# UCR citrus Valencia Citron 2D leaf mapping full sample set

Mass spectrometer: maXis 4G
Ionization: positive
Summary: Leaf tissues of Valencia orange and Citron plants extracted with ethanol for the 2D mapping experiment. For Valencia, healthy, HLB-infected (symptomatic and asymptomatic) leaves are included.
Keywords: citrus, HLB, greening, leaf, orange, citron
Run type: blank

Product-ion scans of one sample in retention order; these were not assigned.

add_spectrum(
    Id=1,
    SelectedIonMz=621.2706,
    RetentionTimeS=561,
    peaks={433.1979: 163, 446.2073: 100, 447.2217: 50, 474.2186: 54, 475.2094: 58, 519.2319: 76, 520.2588: 76, 521.2667: 61, 547.2370: 120, 548.2318: 84, 549.2437: 102, 593.2833: 81, 594.2754: 78, 621.2723: 999}
)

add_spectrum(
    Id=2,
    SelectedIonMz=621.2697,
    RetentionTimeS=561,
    peaks={419.1784: 71, 431.1764: 91, 446.2128: 91, 447.2098: 71, 461.1986: 93, 474.2025: 143, 475.2189: 86, 519.2275: 110, 521.2552: 75, 547.2323: 195, 549.2528: 126, 593.2824: 88, 619.2603: 80, 621.2689: 999}
)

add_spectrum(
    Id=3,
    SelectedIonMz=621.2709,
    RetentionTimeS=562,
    peaks={367.0044: 88, 403.1819: 95, 419.2220: 77, 431.1966: 74, 448.2388: 85, 462.2078: 92, 475.1947: 92, 476.2100: 74, 519.2281: 137, 521.2455: 135, 547.2305: 196, 593.2764: 218, 619.2634: 124, 621.2712: 999}
)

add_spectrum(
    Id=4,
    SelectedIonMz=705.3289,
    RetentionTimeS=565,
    peaks={377.7610: 44, 433.1973: 80, 447.2177: 243, 448.2216: 74, 455.1859: 50, 460.1952: 63, 475.2128: 214, 476.2184: 79, 535.2379: 126, 536.2322: 92, 550.2499: 52, 608.2628: 999, 609.2675: 328, 610.2623: 50}
)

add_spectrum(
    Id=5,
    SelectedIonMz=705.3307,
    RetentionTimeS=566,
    peaks={205.0649: 83, 310.0869: 101, 445.2071: 85, 475.2153: 254, 476.2133: 119, 503.2188: 85, 504.2433: 104, 507.2409: 116, 521.2102: 85, 535.2365: 194, 608.2590: 999, 609.2597: 313, 609.2983: 137, 610.2365: 91}
)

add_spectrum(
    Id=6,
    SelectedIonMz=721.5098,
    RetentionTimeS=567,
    peaks={109.0636: 41, 182.0856: 52, 299.9104: 42, 534.2001: 40, 549.2485: 50, 550.2570: 60, 602.1009: 40, 622.2838: 105, 623.2787: 78, 624.2882: 42, 631.3993: 40, 632.4399: 41, 719.4922: 41, 721.5052: 999}
)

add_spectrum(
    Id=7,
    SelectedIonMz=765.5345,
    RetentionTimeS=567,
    peaks={89.0597: 55, 128.9661: 58, 130.9984: 46, 165.0229: 53, 177.1067: 62, 195.0902: 60, 330.3022: 50, 448.2435: 50, 479.2289: 46, 499.5334: 53, 512.6898: 48, 521.2816: 46, 763.7538: 53, 765.5376: 999}
)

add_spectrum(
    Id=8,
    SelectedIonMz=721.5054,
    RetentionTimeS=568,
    peaks={177.1161: 22, 196.1051: 16, 281.1735: 17, 350.2128: 18, 419.1877: 14, 541.3896: 59, 550.1424: 17, 562.8948: 15, 602.8467: 19, 665.2408: 15, 700.5278: 18, 709.5839: 24, 717.4816: 16, 721.5091: 999}
)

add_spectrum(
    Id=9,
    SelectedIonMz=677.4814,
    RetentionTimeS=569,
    peaks={147.0904: 19, 166.1263: 29, 258.1393: 20, 270.0783: 24, 343.8871: 19, 487.7080: 18, 548.4134: 21, 549.3976: 28, 560.9672: 21, 569.3263: 19, 673.1635: 19, 673.5160: 18, 675.4638: 29, 677.4794: 999}
)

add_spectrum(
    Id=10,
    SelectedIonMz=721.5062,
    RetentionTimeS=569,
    peaks={259.1215: 69, 334.2464: 40, 335.2488: 63, 336.2516: 45, 347.1607: 42, 541.3807: 67, 543.3906: 49, 550.2598: 51, 558.7903: 54, 622.2637: 42, 667.3484: 53, 717.4908: 53, 719.5541: 42, 721.5122: 999}
)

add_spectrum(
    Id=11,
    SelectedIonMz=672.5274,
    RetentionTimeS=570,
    peaks={87.0408: 649, 89.0566: 559, 133.0820: 999, 177.1070: 430, 210.9084: 240, 288.1028: 250, 329.3249: 320, 478.9378: 300, 506.2333: 290, 534.2291: 270, 573.2590: 290, 655.4756: 280, 670.4297: 290, 672.5294: 789}
)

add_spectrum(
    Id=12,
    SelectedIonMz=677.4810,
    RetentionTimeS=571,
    peaks={133.1006: 85, 237.9868: 89, 321.8479: 53, 349.2271: 57, 376.3232: 53, 406.8382: 60, 421.3559: 74, 447.8700: 85, 449.2798: 60, 641.2794: 81, 668.7879: 57, 674.5223: 57, 675.4529: 57, 677.4772: 999}
)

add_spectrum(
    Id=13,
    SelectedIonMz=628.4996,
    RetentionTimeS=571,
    peaks={89.0511: 276, 133.0840: 482, 197.2329: 301, 255.9520: 250, 341.2551: 276, 405.2173: 379, 411.8631: 276, 477.2680: 258, 533.7689: 258, 611.4900: 250, 625.2684: 999, 625.4616: 319, 626.2689: 836, 628.5062: 982}
)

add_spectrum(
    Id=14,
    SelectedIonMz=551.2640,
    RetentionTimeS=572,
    peaks={103.0465: 131, 192.0633: 145, 336.3421: 118, 418.0836: 136, 433.2522: 217, 460.2425: 149, 461.2236: 122, 463.2083: 276, 507.4893: 167, 533.2556: 131, 533.2913: 149, 534.2554: 190, 549.3774: 190, 551.2712: 999}
)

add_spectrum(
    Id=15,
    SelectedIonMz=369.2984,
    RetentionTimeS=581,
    peaks={77.0071: 99, 133.0925: 129, 196.9972: 60, 198.0461: 116, 225.0491: 47, 285.0029: 60, 287.0062: 86, 307.9703: 73, 333.9513: 95, 366.0526: 52, 367.3408: 52, 367.4521: 47, 369.2985: 999}
)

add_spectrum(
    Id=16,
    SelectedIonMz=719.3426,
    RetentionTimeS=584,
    peaks={264.0722: 90, 274.1008: 80, 277.0590: 100, 357.1870: 76, 418.2339: 97, 447.1808: 80, 475.2128: 128, 475.3074: 90, 486.0759: 145, 549.2460: 118, 551.2611: 124, 622.2781: 999, 623.2824: 256, 630.8981: 83}
)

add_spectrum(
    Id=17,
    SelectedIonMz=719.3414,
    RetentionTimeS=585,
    peaks={108.9976: 123, 223.1164: 165, 251.0772: 131, 447.2235: 144, 448.2338: 182, 461.1870: 144, 475.2171: 182, 476.2109: 250, 547.2286: 203, 549.2537: 326, 568.8283: 140, 622.2775: 999, 623.2758: 364, 624.2904: 233}
)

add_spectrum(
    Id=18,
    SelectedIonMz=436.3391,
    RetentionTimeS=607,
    peaks={199.0054: 76, 199.0685: 87, 214.1814: 629, 215.1827: 76, 227.2179: 56, 237.0735: 71, 270.0972: 65, 270.2436: 141, 271.2444: 59, 349.2078: 96, 367.1970: 56, 397.2223: 40, 434.2956: 51, 436.3394: 999}
)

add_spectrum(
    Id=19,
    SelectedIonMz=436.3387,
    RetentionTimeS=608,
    peaks={170.1518: 56, 183.0335: 60, 198.0082: 58, 214.1797: 999, 215.1837: 144, 270.2397: 180, 271.2443: 62, 322.8976: 54, 332.2068: 62, 351.1930: 45, 355.2195: 49, 381.9895: 51, 389.1687: 54, 436.3393: 898}
)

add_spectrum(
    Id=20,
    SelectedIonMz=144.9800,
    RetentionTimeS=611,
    peaks={80.9406: 61, 108.0874: 103, 109.0983: 46, 121.9630: 999, 123.9616: 230, 131.9607: 115, 133.9568: 77, 144.9800: 283}
)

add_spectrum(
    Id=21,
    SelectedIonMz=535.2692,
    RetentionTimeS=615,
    peaks={181.1241: 26, 405.2065: 83, 419.2256: 133, 421.2419: 45, 433.1969: 32, 433.2410: 56, 434.2512: 53, 435.2440: 54, 435.2844: 26, 447.2166: 118, 448.2186: 42, 448.2560: 43, 507.2695: 41, 535.2687: 999}
)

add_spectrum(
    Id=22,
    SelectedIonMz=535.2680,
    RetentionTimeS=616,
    peaks={403.1969: 72, 404.1919: 80, 406.2162: 67, 411.7559: 83, 420.2259: 130, 433.2029: 147, 434.2463: 155, 435.2528: 111, 437.2765: 67, 447.2170: 280, 448.2230: 78, 473.3809: 75, 506.2350: 94, 535.2698: 999}
)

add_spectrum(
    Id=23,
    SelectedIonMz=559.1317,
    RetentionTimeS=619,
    peaks={80.0238: 84, 137.0018: 80, 224.0679: 90, 225.0383: 135, 226.0427: 61, 227.0214: 177, 283.0481: 151, 303.0435: 67, 327.1748: 67, 372.0953: 77, 373.0840: 61, 375.1008: 77, 401.2080: 74, 559.1296: 999}
)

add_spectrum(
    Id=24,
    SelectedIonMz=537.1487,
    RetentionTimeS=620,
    peaks={207.0341: 179, 223.0634: 999, 225.0437: 621, 267.0024: 218, 285.0075: 324, 286.0109: 203, 297.0864: 280, 299.0628: 305, 355.0684: 939, 356.0682: 493, 371.1002: 963, 372.1034: 348, 373.0964: 228, 535.2678: 201}
)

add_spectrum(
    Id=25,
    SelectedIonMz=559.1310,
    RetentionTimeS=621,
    peaks={223.0601: 38, 224.0621: 26, 225.0528: 28, 283.0384: 12, 286.0045: 10, 288.0029: 10, 299.0663: 20, 357.0635: 24, 371.0978: 16, 372.1029: 10, 373.0995: 71, 374.0953: 12, 375.0922: 12, 559.1320: 999}
)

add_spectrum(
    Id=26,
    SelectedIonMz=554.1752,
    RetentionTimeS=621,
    peaks={207.0307: 258, 223.0629: 999, 225.0416: 972, 266.9997: 511, 281.0499: 317, 285.0105: 397, 286.0076: 214, 297.0840: 315, 299.0616: 559, 355.0703: 547, 357.0652: 237, 371.1035: 728, 372.1071: 324, 373.0950: 226}
)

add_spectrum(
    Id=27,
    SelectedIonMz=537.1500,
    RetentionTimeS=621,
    peaks={207.0292: 224, 210.0130: 175, 223.0633: 574, 225.0406: 842, 268.9788: 169, 285.0099: 728, 286.0225: 169, 299.0610: 420, 303.0208: 184, 355.0686: 999, 356.0693: 425, 357.0636: 189, 371.0970: 778, 372.1042: 332}
)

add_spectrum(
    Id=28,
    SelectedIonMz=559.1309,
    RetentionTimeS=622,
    peaks={223.0611: 35, 224.0633: 33, 225.0605: 22, 285.0351: 15, 299.0855: 27, 300.0583: 20, 355.0681: 23, 357.0661: 20, 371.0990: 19, 372.1008: 25, 373.1004: 69, 375.0974: 17, 475.1445: 15, 559.1295: 999}
)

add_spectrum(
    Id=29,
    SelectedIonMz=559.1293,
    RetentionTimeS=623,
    peaks={91.0571: 93, 123.1136: 116, 178.0730: 121, 225.0636: 112, 227.1243: 130, 243.9869: 98, 295.8555: 74, 299.0597: 79, 302.0244: 79, 434.2198: 70, 445.1964: 93, 496.0956: 172, 556.3571: 139, 559.1301: 999}
)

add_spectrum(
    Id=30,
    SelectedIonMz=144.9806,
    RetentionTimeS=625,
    peaks={121.8396: 58, 121.9631: 999, 122.1300: 66, 123.9610: 95, 131.9598: 189, 142.0391: 90, 144.9783: 551}
)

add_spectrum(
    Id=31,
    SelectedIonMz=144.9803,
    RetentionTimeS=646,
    peaks={121.9643: 999, 122.9611: 57, 123.9645: 101, 127.1097: 96, 131.9609: 221, 133.9546: 76, 144.9786: 543}
)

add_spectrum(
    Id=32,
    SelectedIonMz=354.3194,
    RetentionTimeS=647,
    peaks={99.0613: 114, 115.0552: 109, 117.0745: 144, 164.9055: 159, 198.0090: 114, 212.8613: 114, 215.1033: 219, 313.2868: 249, 314.3060: 119, 329.2798: 124, 331.2986: 999, 332.3344: 114, 334.3039: 149, 336.1158: 114}
)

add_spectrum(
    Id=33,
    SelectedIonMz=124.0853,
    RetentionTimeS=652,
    peaks={95.0831: 62, 124.0846: 999}
)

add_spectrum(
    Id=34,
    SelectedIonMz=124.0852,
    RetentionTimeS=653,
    peaks={123.0945: 104, 123.9639: 38, 124.0344: 118, 124.0842: 999}
)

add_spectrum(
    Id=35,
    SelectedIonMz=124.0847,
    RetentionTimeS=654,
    peaks={83.0541: 62, 115.9473: 77, 124.0869: 999}
)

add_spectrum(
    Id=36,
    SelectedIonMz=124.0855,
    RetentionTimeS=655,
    peaks={83.0599: 57, 124.0863: 999}
)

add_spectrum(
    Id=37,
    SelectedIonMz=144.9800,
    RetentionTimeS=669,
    peaks={121.0984: 55, 121.9644: 999, 123.9557: 44, 131.9591: 241, 144.9805: 310}
)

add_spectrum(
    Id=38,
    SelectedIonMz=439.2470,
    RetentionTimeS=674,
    peaks={80.9464: 99, 137.0553: 43, 204.1653: 51, 222.9935: 75, 265.1353: 91, 282.9443: 75, 293.1499: 126, 311.8997: 95, 325.1646: 75, 390.7024: 55, 419.3180: 63, 439.2450: 999}
)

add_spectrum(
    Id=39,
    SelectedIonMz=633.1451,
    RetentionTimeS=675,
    peaks={82.9433: 59, 89.0588: 86, 227.0163: 80, 227.0418: 62, 271.0274: 54, 281.0485: 153, 300.0544: 54, 301.0580: 62, 357.0718: 72, 371.1058: 75, 373.0959: 86, 510.3853: 59, 532.2715: 56, 633.1508: 999}
)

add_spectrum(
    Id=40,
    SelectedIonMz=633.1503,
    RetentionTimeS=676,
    peaks={175.1334: 16, 223.0610: 54, 225.0409: 24, 299.0657: 22, 355.0717: 42, 357.0713: 27, 371.0875: 15, 372.0409: 17, 372.1006: 30, 373.0935: 31, 373.1640: 15, 447.1197: 28, 448.1170: 33, 633.1526: 999}
)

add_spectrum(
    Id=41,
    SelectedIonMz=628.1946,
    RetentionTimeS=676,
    peaks={223.0643: 680, 224.0631: 322, 225.0424: 803, 281.0515: 474, 285.0090: 673, 286.0099: 322, 287.0082: 358, 299.0615: 739, 301.0612: 340, 355.0728: 999, 371.1021: 938, 372.0978: 413, 430.0835: 253, 446.1179: 329}
)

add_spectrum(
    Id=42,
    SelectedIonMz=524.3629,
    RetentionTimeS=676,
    peaks={185.1303: 121, 196.0752: 79, 214.1550: 135, 255.1683: 79, 265.8858: 51, 270.3253: 131, 307.1611: 107, 353.2878: 79, 371.1138: 89, 456.6873: 117, 489.7644: 89, 521.3403: 89, 524.3585: 999}
)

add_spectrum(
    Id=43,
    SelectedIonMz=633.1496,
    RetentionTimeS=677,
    peaks={223.0632: 26, 225.0414: 14, 225.0624: 17, 227.0371: 13, 355.0682: 15, 356.0772: 27, 357.0615: 33, 371.1010: 36, 372.0994: 15, 373.0978: 41, 445.1206: 12, 447.1205: 14, 448.1154: 11, 633.1503: 999}
)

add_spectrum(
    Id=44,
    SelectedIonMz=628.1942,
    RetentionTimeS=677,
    peaks={223.0623: 564, 224.0610: 173, 225.0411: 767, 265.0217: 190, 266.9945: 201, 285.0074: 444, 286.0121: 154, 299.0628: 452, 355.0682: 547, 356.0694: 192, 357.0679: 190, 371.0989: 999, 372.1000: 403, 445.1271: 218}
)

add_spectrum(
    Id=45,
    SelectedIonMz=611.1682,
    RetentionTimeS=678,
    peaks={207.0361: 186, 223.0674: 518, 225.0394: 379, 227.0396: 176, 266.9962: 234, 283.0242: 183, 285.0071: 528, 299.0601: 308, 355.0685: 999, 356.0723: 491, 359.0311: 359, 371.1032: 853, 372.1080: 278, 373.0942: 240}
)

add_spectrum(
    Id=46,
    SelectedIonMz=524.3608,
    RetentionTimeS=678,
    peaks={115.1091: 248, 173.1496: 104, 199.9756: 93, 243.1726: 155, 264.8832: 88, 273.9028: 93, 290.2406: 145, 301.7818: 88, 303.2296: 88, 338.9656: 93, 381.0147: 104, 508.4208: 109, 521.3935: 181, 524.3609: 999}
)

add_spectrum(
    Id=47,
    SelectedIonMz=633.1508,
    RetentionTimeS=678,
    peaks={190.9969: 12, 208.0320: 12, 225.0622: 29, 297.0810: 14, 299.0525: 12, 299.0727: 14, 301.0603: 16, 358.0672: 12, 371.1001: 26, 372.1094: 18, 373.0934: 42, 510.4084: 16, 631.4264: 16, 633.1514: 999}
)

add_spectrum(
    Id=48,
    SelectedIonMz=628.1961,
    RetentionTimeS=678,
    peaks={91.0567: 297, 223.0591: 474, 225.0401: 999, 281.0542: 594, 282.0523: 228, 284.9989: 360, 286.0136: 272, 297.0882: 202, 299.0605: 752, 355.0710: 266, 371.1019: 734, 372.1016: 576, 373.0966: 209, 445.1548: 209}
)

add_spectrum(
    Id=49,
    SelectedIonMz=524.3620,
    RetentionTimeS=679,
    peaks={108.0824: 88, 173.1337: 110, 200.8608: 137, 266.1118: 181, 337.1946: 121, 357.8430: 99, 412.0122: 110, 421.0606: 126, 435.9846: 110, 516.3430: 104, 522.6613: 165, 524.3594: 999}
)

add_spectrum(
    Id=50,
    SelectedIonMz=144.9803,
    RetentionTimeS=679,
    peaks={103.9503: 45, 114.9528: 57, 121.9640: 999, 123.9637: 278, 131.9614: 87, 144.9790: 241}
)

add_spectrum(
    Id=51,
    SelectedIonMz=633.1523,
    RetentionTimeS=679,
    peaks={228.0399: 54, 233.1711: 57, 264.9576: 70, 323.1543: 57, 323.2608: 111, 374.1102: 65, 374.9945: 51, 433.2314: 49, 447.1103: 49, 447.1435: 57, 460.7199: 51, 606.7026: 65, 631.4172: 108, 633.1485: 999}
)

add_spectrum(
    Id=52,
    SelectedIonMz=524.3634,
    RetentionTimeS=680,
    peaks={178.9854: 73, 184.8886: 77, 214.1558: 95, 252.9035: 73, 290.2379: 80, 343.9035: 106, 356.9094: 62, 369.8194: 62, 447.3053: 80, 485.6868: 84, 494.1713: 80, 508.4074: 58, 519.1508: 91, 524.3655: 999}
)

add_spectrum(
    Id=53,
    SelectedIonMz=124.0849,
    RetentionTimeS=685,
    peaks={115.9588: 74, 124.0861: 999}
)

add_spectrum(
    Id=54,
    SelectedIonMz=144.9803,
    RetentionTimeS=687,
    peaks={102.0529: 50, 102.0688: 49, 116.9731: 52, 121.9636: 999, 123.9556: 77, 131.9597: 330, 133.9583: 60, 144.9803: 269}
)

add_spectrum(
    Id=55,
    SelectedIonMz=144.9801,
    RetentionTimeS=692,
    peaks={85.0407: 110, 121.9648: 999, 123.9540: 76, 131.9412: 54, 131.9624: 102, 138.9774: 78, 144.9792: 186}
)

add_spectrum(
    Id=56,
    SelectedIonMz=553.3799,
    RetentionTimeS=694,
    peaks={95.0446: 66, 115.0784: 94, 115.9604: 77, 117.0252: 66, 173.1469: 77, 173.1625: 137, 309.9406: 72, 310.1274: 69, 329.1437: 109, 413.2674: 135, 527.9822: 66, 549.8420: 83, 550.6222: 89, 553.3859: 999}
)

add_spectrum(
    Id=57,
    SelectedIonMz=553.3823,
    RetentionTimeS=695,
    peaks={81.0289: 60, 115.0874: 48, 116.1161: 73, 135.9779: 58, 301.8467: 40, 309.2144: 54, 415.2636: 44, 446.7183: 52, 506.8742: 79, 524.9442: 67, 543.9193: 56, 548.7757: 58, 551.3491: 75, 553.3829: 999}
)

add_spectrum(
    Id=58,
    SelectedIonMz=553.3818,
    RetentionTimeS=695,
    peaks={83.0614: 47, 145.1034: 27, 184.9161: 36, 185.1354: 97, 214.1600: 29, 260.1380: 36, 272.2000: 55, 289.2357: 34, 413.0111: 29, 527.9896: 36, 528.4809: 44, 550.6455: 31, 551.2678: 49, 553.3776: 999}
)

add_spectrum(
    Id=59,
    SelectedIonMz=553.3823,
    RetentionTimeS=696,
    peaks={80.9473: 33, 173.1538: 59, 185.1300: 22, 214.1505: 28, 255.1574: 26, 282.2993: 22, 299.3071: 31, 317.0544: 35, 445.2777: 31, 495.3016: 28, 530.8502: 26, 549.2016: 24, 551.6375: 22, 553.3834: 999}
)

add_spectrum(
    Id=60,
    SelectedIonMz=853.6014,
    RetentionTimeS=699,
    peaks={156.0688: 37, 259.1090: 77, 271.1583: 37, 287.1523: 54, 331.1721: 54, 375.1928: 51, 391.1945: 85, 463.2578: 48, 707.4868: 60, 753.4938: 39, 765.7538: 51, 767.5063: 39, 808.0170: 97, 853.5998: 999}
)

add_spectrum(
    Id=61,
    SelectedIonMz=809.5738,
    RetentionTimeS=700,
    peaks={133.0845: 27, 135.0726: 29, 164.9176: 27, 188.0654: 51, 262.2267: 32, 287.1458: 29, 303.1385: 54, 419.2311: 46, 463.2312: 28, 532.3212: 28, 535.7715: 33, 573.4031: 29, 805.6016: 30, 809.5745: 999}
)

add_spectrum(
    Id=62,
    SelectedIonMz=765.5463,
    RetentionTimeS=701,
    peaks={127.0356: 35, 133.0778: 62, 155.0672: 37, 173.9894: 35, 190.0449: 35, 199.0831: 37, 259.1136: 39, 271.1511: 34, 342.7614: 37, 367.9236: 40, 391.1954: 65, 739.3801: 45, 763.6614: 45, 765.5462: 999}
)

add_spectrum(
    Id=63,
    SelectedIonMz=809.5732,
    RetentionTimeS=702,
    peaks={183.0897: 41, 208.9133: 36, 262.0893: 32, 273.9037: 42, 298.1634: 30, 372.1616: 33, 598.3359: 41, 600.7190: 34, 723.4705: 36, 740.7578: 36, 765.5205: 46, 805.6134: 38, 806.3480: 30, 809.5743: 999}
)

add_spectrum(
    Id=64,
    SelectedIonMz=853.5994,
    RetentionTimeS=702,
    peaks={80.9458: 33, 121.0188: 34, 127.0342: 25, 140.0411: 29, 243.1241: 50, 287.1465: 50, 291.2265: 26, 306.9720: 25, 311.2325: 29, 331.1733: 26, 463.2413: 40, 464.2754: 26, 808.0549: 32, 853.5994: 999}
)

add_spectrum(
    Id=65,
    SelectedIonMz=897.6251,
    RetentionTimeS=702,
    peaks={85.1040: 45, 116.9648: 50, 243.1203: 79, 287.1462: 46, 359.1984: 77, 375.2070: 69, 507.8224: 65, 698.9355: 41, 811.5158: 58, 814.5045: 48, 893.6625: 45, 894.6994: 53, 895.5889: 43, 897.6251: 999}
)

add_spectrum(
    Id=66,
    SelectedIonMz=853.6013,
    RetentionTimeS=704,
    peaks={85.0975: 36, 87.0420: 67, 99.0765: 27, 152.9664: 35, 262.1030: 35, 271.1512: 61, 295.8926: 32, 348.9633: 30, 426.7559: 30, 463.2479: 65, 481.2529: 40, 497.3678: 29, 849.6434: 62, 853.5974: 999}
)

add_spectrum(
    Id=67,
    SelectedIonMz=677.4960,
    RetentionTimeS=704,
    peaks={168.0353: 116, 173.9890: 112, 188.0655: 96, 199.0943: 88, 207.8986: 92, 287.1429: 88, 300.1052: 104, 327.0763: 104, 383.0672: 92, 425.2052: 92, 584.8763: 92, 602.8833: 84, 618.9308: 144, 677.4924: 999}
)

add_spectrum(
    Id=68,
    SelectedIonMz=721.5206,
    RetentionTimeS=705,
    peaks={127.0304: 20, 171.0629: 17, 175.1413: 24, 199.0857: 17, 216.1044: 19, 232.0858: 19, 239.0265: 23, 287.1431: 19, 339.0137: 17, 509.2666: 17, 552.1158: 17, 554.2607: 17, 718.5760: 28, 721.5230: 999}
)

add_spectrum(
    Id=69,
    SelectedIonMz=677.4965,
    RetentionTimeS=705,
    peaks={87.9765: 47, 176.9909: 44, 185.0745: 60, 199.0933: 32, 218.0616: 49, 227.1225: 39, 259.1135: 37, 283.0490: 33, 352.8586: 40, 479.2579: 30, 480.9767: 44, 482.2180: 33, 496.8889: 28, 677.4958: 999}
)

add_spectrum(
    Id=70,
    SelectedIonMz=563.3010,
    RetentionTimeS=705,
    peaks={354.1267: 68, 389.9816: 94, 403.1992: 76, 404.2010: 102, 417.1798: 68, 419.2278: 68, 420.2361: 110, 433.1919: 66, 435.2443: 244, 436.2573: 107, 447.2166: 66, 448.2667: 72, 507.2740: 78, 563.2969: 999}
)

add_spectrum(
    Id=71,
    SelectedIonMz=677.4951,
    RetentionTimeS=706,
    peaks={133.0827: 24, 185.8681: 41, 219.0783: 33, 250.9005: 22, 270.9180: 21, 287.1360: 24, 357.1113: 21, 425.2072: 27, 506.9846: 26, 519.9694: 25, 591.4113: 38, 633.0993: 31, 675.3799: 23, 677.4915: 999}
)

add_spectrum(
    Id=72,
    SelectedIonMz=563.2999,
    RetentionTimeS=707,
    peaks={215.9938: 96, 235.1221: 84, 418.2167: 84, 419.2471: 102, 432.7399: 78, 433.1964: 125, 433.2433: 78, 435.2491: 203, 447.2083: 113, 448.2090: 116, 508.2716: 105, 535.2813: 131, 560.3798: 81, 563.2971: 999}
)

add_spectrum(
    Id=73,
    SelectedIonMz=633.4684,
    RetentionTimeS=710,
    peaks={87.0395: 36, 87.9772: 57, 164.1158: 48, 259.1121: 48, 270.2407: 55, 277.1411: 33, 336.7959: 40, 492.3960: 52, 497.7269: 45, 501.9378: 43, 506.3870: 33, 549.3858: 36, 631.9157: 40, 633.4660: 999}
)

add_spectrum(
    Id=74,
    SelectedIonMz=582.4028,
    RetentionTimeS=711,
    peaks={123.0410: 118, 161.0996: 110, 175.1277: 94, 183.1169: 90, 185.1322: 98, 253.1736: 98, 271.1435: 90, 369.2607: 90, 384.8296: 94, 426.1224: 94, 429.2606: 83, 467.1523: 102, 579.8803: 90, 582.3973: 999}
)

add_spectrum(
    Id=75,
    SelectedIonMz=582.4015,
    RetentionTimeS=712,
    peaks={115.0730: 23, 115.1058: 30, 117.0875: 44, 185.1360: 39, 214.1510: 47, 231.1990: 25, 243.1716: 50, 273.1877: 23, 367.9266: 23, 506.3602: 26, 571.9099: 26, 579.3943: 28, 579.9196: 32, 582.4022: 999}
)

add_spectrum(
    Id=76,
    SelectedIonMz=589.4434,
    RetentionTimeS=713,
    peaks={134.0866: 111, 193.9378: 111, 331.2070: 98, 395.9673: 107, 406.7921: 80, 437.1220: 62, 504.3097: 71, 579.2296: 58, 589.4409: 999}
)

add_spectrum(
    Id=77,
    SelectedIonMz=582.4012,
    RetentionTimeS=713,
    peaks={81.0292: 32, 117.0908: 26, 175.1282: 19, 185.1297: 41, 203.0984: 20, 206.0249: 18, 214.1554: 16, 227.2049: 23, 231.1940: 28, 331.2122: 21, 336.7086: 15, 401.1316: 17, 579.9117: 39, 582.3995: 999}
)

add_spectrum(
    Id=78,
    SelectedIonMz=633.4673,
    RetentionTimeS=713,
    peaks={89.0572: 46, 180.8771: 41, 184.8897: 41, 215.1492: 61, 231.9714: 45, 260.1180: 34, 287.0551: 57, 397.9467: 45, 492.4022: 32, 582.3957: 39, 582.8856: 82, 583.9360: 34, 631.3740: 46, 633.4725: 999}
)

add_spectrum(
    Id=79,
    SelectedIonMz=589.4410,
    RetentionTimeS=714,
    peaks={83.0084: 50, 131.0685: 73, 184.8891: 106, 190.9891: 59, 199.0973: 82, 200.0942: 50, 299.1814: 62, 396.7821: 56, 403.8707: 62, 437.3061: 65, 453.2109: 50, 468.9750: 59, 587.1092: 50, 589.4405: 999}
)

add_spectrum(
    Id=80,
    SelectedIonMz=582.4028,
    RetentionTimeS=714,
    peaks={115.1101: 24, 185.1299: 17, 214.1541: 41, 232.2051: 15, 272.1983: 20, 323.2788: 12, 347.2896: 14, 450.7553: 14, 477.6656: 12, 516.6710: 12, 520.2924: 16, 559.4811: 13, 580.4083: 27, 582.4024: 999}
)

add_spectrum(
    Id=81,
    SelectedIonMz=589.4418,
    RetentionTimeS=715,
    peaks={101.0726: 123, 190.8947: 69, 195.1483: 80, 199.0908: 62, 218.0759: 51, 337.1583: 83, 363.1674: 51, 434.1352: 80, 441.3081: 62, 543.6400: 69, 582.1702: 51, 586.6392: 65, 587.3854: 109, 589.4406: 999}
)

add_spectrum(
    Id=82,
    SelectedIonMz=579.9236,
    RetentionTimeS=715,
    peaks={81.0365: 749, 115.0743: 666, 133.0862: 555, 163.0743: 638, 173.1524: 583, 175.1220: 805, 185.1372: 555, 264.1939: 999, 273.1853: 583, 284.8127: 527, 305.2436: 500, 396.9911: 638, 509.0658: 611, 546.7997: 638}
)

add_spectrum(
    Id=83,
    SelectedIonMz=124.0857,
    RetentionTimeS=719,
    peaks={115.9606: 23, 124.0862: 999}
)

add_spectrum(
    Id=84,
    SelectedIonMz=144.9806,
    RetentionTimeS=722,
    peaks={118.0867: 57, 121.9641: 999, 123.9628: 240, 131.9582: 121, 133.9604: 103, 144.9785: 541}
)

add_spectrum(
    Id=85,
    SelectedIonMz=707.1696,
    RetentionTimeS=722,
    peaks={175.1481: 38, 224.0580: 34, 267.0048: 32, 299.0578: 38, 338.7372: 33, 356.0673: 41, 361.0224: 45, 371.0977: 46, 373.1044: 38, 384.7590: 41, 432.0780: 32, 447.1154: 54, 655.9647: 40, 707.1676: 999}
)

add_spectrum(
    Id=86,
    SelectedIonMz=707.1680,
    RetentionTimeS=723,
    peaks={223.0594: 16, 282.0469: 15, 283.0428: 16, 285.0030: 22, 299.0689: 22, 355.0723: 17, 356.0709: 17, 360.0276: 15, 371.1105: 18, 372.0992: 37, 373.0952: 28, 431.0940: 16, 448.1169: 16, 707.1680: 999}
)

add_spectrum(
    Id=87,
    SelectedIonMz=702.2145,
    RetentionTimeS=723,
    peaks={223.0618: 525, 224.0638: 415, 225.0435: 466, 226.0409: 308, 281.0515: 513, 285.0086: 565, 297.0814: 446, 299.0594: 726, 355.0677: 999, 356.0673: 253, 359.0244: 332, 371.0997: 588, 429.0860: 284, 446.1261: 261}
)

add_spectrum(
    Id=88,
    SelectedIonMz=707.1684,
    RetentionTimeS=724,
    peaks={223.0649: 24, 225.0493: 28, 266.9986: 20, 285.0038: 18, 355.0735: 16, 357.0632: 28, 371.0988: 20, 372.0984: 34, 373.0967: 28, 374.1021: 18, 445.1269: 14, 446.1203: 16, 447.1184: 28, 707.1688: 999}
)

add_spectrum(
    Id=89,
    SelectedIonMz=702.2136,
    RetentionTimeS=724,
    peaks={167.0542: 265, 223.0611: 593, 224.0602: 251, 225.0417: 999, 267.9946: 301, 285.0070: 917, 299.0554: 702, 300.0585: 479, 355.0682: 561, 356.0698: 712, 357.0670: 383, 360.0239: 433, 371.0974: 766, 372.0940: 511}
)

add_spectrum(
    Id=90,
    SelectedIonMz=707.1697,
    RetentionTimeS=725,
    peaks={208.0288: 14, 224.0620: 21, 225.0421: 34, 286.0075: 16, 298.0896: 18, 359.1692: 16, 361.0367: 25, 373.0849: 16, 445.1221: 22, 446.1288: 26, 531.2704: 19, 705.4370: 18, 705.4881: 38, 707.1692: 999}
)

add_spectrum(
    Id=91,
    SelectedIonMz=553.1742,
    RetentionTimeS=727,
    peaks={184.8884: 96, 244.8386: 76, 269.9799: 72, 299.0634: 72, 342.7547: 108, 355.0627: 92, 491.7673: 76, 507.2119: 76, 525.6930: 140, 528.4881: 88, 545.4142: 72, 551.3447: 132, 551.6454: 84, 553.1751: 999}
)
